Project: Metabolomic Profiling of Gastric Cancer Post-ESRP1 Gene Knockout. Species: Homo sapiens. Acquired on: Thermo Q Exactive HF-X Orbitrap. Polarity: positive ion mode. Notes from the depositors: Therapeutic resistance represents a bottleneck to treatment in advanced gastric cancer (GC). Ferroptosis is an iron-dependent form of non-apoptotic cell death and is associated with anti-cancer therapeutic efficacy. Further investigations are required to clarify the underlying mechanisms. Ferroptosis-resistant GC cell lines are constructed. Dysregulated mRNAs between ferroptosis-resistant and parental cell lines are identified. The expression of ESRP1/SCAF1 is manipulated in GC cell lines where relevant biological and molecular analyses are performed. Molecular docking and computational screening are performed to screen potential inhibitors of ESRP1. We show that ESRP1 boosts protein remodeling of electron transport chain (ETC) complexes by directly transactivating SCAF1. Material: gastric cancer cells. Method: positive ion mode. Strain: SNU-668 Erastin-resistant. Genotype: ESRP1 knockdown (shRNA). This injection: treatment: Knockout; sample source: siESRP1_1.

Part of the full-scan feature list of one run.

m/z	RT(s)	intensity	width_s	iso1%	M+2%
382.865	35	1.1e6	3	-	-
310.175	35	1.1e6	6	-	-
220.019	35	1.1e6	4	-	-
387.016	35	1.1e6	3	-	-
260.160	35	1.0e6	7	-	-
443.081	35	1.0e6	4	-	-
284.098	35	9.8e5	2	-	-
232.154	35	9.7e5	5	-	-
194.966	35	9.4e5	4	-	-
327.079	35	8.5e5	4	-	-
192.032	35	8.1e5	3	-	-
175.112	35	7.7e5	4	-	-
86.097	36	1.2e7	3	-	-
104.053	36	8.2e6	4	-	-
198.037	36	4.3e6	5	-	-
138.043	36	3.8e6	3	-	-
295.066	36	3.8e6	4	-	-
267.058	36	3.8e6	7	-	-
147.044	36	3.1e6	5	-	-
311.039	36	2.6e6	3	-	-
252.109	36	1.7e6	7	-	-
135.027	36	1.6e6	5	-	-
313.029	36	1.5e6	5	-	-
329.003	36	1.0e6	12	-	-
75.081	36	1.3e6	9	-	-
214.011	36	1.2e6	5	-	-
204.086	36	7.9e5	11	-	-
142.035	36	1.9e6	5	-	-
150.023	36	9.0e5	6	-	-
103.112	37	6.9e6	4	-	-
154.047	37	1.2e6	6	-	-
71.050	37	8.7e5	6	-	-
252.011	37	8.2e5	4	-	-
121.065	37	4.4e6	4	-	-
161.066	37	1.2e6	8	-	-
652.051	37	9.3e5	7	-	-
630.069	37	9.1e5	8	-	-
128.019	38	5.1e6	6	-	-
105.073	38	2.8e6	8	-	-
203.223	38	5.6e6	3	10	-
129.139	38	1.4e6	4	-	-
426.990	38	1.3e6	10	-	-
112.112	38	1.2e6	3	-	-
161.029	38	8.0e5	7	-	-
166.995	39	8.9e5	9	-	-
119.086	39	3.7e6	12	-	-
121.065	40	5.2e6	3	-	-
147.050	40	4.0e6	9	-	-
189.097	40	2.4e6	8	-	-
119.019	40	1.8e6	7	-	-
120.966	40	1.6e6	8	-	-
157.011	40	1.3e6	3	-	-
105.003	40	4.2e6	4	-	-
219.071	40	3.7e6	10	-	-
122.126	40	2.6e6	14	-	-
129.040	40	9.1e5	11	-	-
83.086	41	3.3e6	19	-	-
79.076	41	2.1e6	14	-	-
178.025	41	1.7e6	10	21	-
362.998	41	9.9e5	6	-	-
91.058	41	8.4e6	16	-	-
73.047	41	5.5e6	23	-	-
179.022	41	2.3e6	11	-	-
347.024	41	2.1e6	6	-	-
140.068	41	1.6e6	6	-	-
325.042	41	1.1e6	5	-	-
113.009	41	1.1e6	11	-	-
145.034	41	1.0e6	8	-	-
107.001	41	8.6e5	7	-	-
103.112	42	1.0e7	5	-	-
113.035	42	5.6e6	8	-	-
105.003	42	4.3e6	2	-	-
73.065	42	3.3e6	36	-	-
174.992	42	2.9e6	9	-	-
97.029	42	9.4e5	7	-	-
249.045	42	3.3e6	10	-	-
111.117	42	2.2e6	29	-	-
137.059	42	2.0e6	16	-	-
254.124	42	1.9e6	5	-	-
177.024	43	1.4e7	11	-	-
132.077	43	9.4e6	6	-	-
88.076	43	6.5e6	17	-	-
228.995	43	3.0e6	11	-	-
134.045	43	2.9e6	10	-	-
145.049	43	2.7e6	110	-	-
131.019	43	2.4e6	8	-	-
223.063	43	2.0e6	9	-	-
221.050	43	2.0e6	10	-	-
203.040	43	1.5e6	8	-	-
101.060	43	1.4e6	16	-	-
121.065	43	6.0e6	7	-	-
210.985	43	2.1e6	11	-	-
301.016	43	8.2e5	12	-	-
103.112	44	9.1e6	3	-	-
97.065	44	2.0e6	52	-	-
160.014	44	1.7e6	11	-	-
85.102	44	1.3e6	21	-	-
256.991	44	1.0e6	9	-	-
405.008	44	8.7e5	11	-	-
124.059	44	3.4e6	6	-	-
